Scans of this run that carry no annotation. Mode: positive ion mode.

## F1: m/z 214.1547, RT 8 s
197.120:100 113.030:46 127.081:40 155.075:34 85.037:18 131.075:6 172.982:6 84.080:5 172.139:4 127.035:3 113.949:3 140.995:3 101.106:3 130.089:3

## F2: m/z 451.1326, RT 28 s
451.133:100 415.305:13 395.101:11 331.129:10 433.158:5 433.310:5 387.190:4 377.085:4 333.210:3 175.017:3 377.100:3 158.086:2 165.030:2 434.201:2

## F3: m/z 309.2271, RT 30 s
273.190:100 59.050:39 291.192:34 226.151:30 267.120:22 267.171:22 117.089:15 191.074:9 146.091:8 88.111:6

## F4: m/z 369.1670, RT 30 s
352.247:100 105.072:95 287.130:73 88.110:47 101.065:42 279.010:39 287.169:38 121.065:33 119.087:31 102.064:30 197.127:28 159.126:25 214.150:24 307.072:23

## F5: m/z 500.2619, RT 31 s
483.353:100 465.356:24 429.336:24 447.342:22 387.174:18 175.135:17 117.093:12 105.072:11 233.173:9 59.052:9 267.122:9 447.361:9 440.094:6 86.096:5

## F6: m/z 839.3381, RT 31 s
453.167:100 425.136:41 839.339:12

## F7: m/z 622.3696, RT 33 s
622.375:100 219.176:58 387.177:20 437.199:14 208.103:8 208.171:7 453.178:6 438.189:6 415.220:6 208.146:5 404.208:5 605.362:4 208.128:4 105.077:3

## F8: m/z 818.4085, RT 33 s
415.212:100 432.239:49 387.181:30 818.412:26 404.207:18 119.086:11 281.138:6

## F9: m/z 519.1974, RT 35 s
437.193:100 519.191:16 478.132:7

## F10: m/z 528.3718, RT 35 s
415.209:100 119.086:35 327.201:20 511.352:19 135.079:11 493.375:10 281.142:9 114.093:9 511.378:8 468.138:7 475.333:5 291.215:4 233.173:4 239.145:4

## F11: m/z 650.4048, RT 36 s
650.399:100 219.173:48 415.210:40 432.234:18 119.086:6 236.136:5 437.191:5 454.161:3 281.134:2 135.079:2 453.163:2 387.175:2

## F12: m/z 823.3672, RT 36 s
437.192:100 823.361:37 409.161:24

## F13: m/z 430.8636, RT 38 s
133.065:100 297.132:88 279.123:33 414.200:28 413.197:17 413.301:11 395.293:11 415.214:10 119.085:10 280.122:9 377.283:8 151.073:6 135.082:5 129.056:5

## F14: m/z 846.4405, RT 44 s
415.210:100 432.236:31 846.438:12 281.138:11 119.086:11 135.081:5 397.201:4 295.118:3

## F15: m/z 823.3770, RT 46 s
437.193:100 823.378:52 409.172:23

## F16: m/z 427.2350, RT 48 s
427.233:100 59.063:35 410.304:4 409.326:4 284.175:4 283.175:3 410.323:3 391.324:2 163.147:2 363.331:2 133.085:2 209.128:1 185.120:1 369.190:1

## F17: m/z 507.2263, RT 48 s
451.167:100 395.102:28 387.190:18 331.133:17 377.090:9 433.151:9 489.347:8 339.238:7 472.352:7 339.253:5 454.337:5 415.200:4 119.085:3 337.186:3

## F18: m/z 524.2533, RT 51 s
451.165:100 395.102:19 524.255:16 331.131:12 507.225:9 387.193:8 433.153:8 377.092:6

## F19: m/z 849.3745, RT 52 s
435.166:100 437.193:61 849.380:49 417.217:22 416.215:19 415.211:11 418.219:10 453.168:7 434.245:6 433.242:6 435.244:4 119.086:4 432.239:3

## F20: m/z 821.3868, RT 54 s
437.194:100 407.183:82 821.385:49 453.168:8

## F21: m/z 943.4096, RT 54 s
529.209:100 943.411:80 473.145:72 437.193:38 409.175:3 438.195:3

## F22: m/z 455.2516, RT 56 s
455.251:100 59.064:20 438.243:2 395.170:2 437.345:1 119.088:1 88.112:1 402.312:1 438.327:1

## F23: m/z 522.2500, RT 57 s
449.148:100 393.086:41 505.216:16 337.025:11 260.993:5

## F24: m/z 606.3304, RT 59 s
606.335:100 451.168:12 477.238:9 263.163:7 264.171:6 571.273:6 574.367:6 102.127:5 207.100:4 550.265:4 88.111:4 192.140:4 395.106:4 533.221:4

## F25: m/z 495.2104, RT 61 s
495.211:100 184.073:15 435.157:4 185.076:3 477.332:3 477.304:2 477.381:2 437.200:1 478.160:1 460.350:1 104.107:1 437.182:1 478.365:1 124.999:1

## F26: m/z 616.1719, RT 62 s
616.176:100 557.164:11 599.433:2 459.279:2 498.145:2 465.183:1 599.258:1 133.087:1 177.112:1

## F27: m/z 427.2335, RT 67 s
427.233:100 59.064:23 88.114:13 119.087:10 133.062:6 100.110:4 395.183:4 135.077:3 123.077:3 373.303:3 188.115:3 89.116:2 101.116:2 383.175:2

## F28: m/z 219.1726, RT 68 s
219.173:100 98.976:81 159.033:23 189.127:21 158.996:12 149.094:11 203.148:7 174.105:6 54.990:6 71.954:4 161.127:4 177.036:3 99.010:3 117.071:3

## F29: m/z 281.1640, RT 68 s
151.028:100 150.026:73 149.023:56 281.164:39 207.091:14 239.149:7 263.238:7 57.073:7 206.090:7 235.240:5 135.079:5 225.101:4 121.028:4 95.085:4

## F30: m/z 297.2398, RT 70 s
149.023:100 150.026:80 280.163:60 297.240:25 279.231:22 206.086:21 205.086:10 210.160:7 261.224:6 122.034:5 57.072:5 196.145:4 58.078:4 233.236:3

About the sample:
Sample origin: Homo sapiens
Study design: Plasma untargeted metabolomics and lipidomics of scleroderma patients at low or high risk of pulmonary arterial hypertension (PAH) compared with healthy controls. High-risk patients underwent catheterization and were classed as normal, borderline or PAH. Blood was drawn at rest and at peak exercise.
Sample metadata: clinical group: healthy control; treatment: rest; material: plasma; method: reversed-phase LC-MS, positive mode, QTOF
Project: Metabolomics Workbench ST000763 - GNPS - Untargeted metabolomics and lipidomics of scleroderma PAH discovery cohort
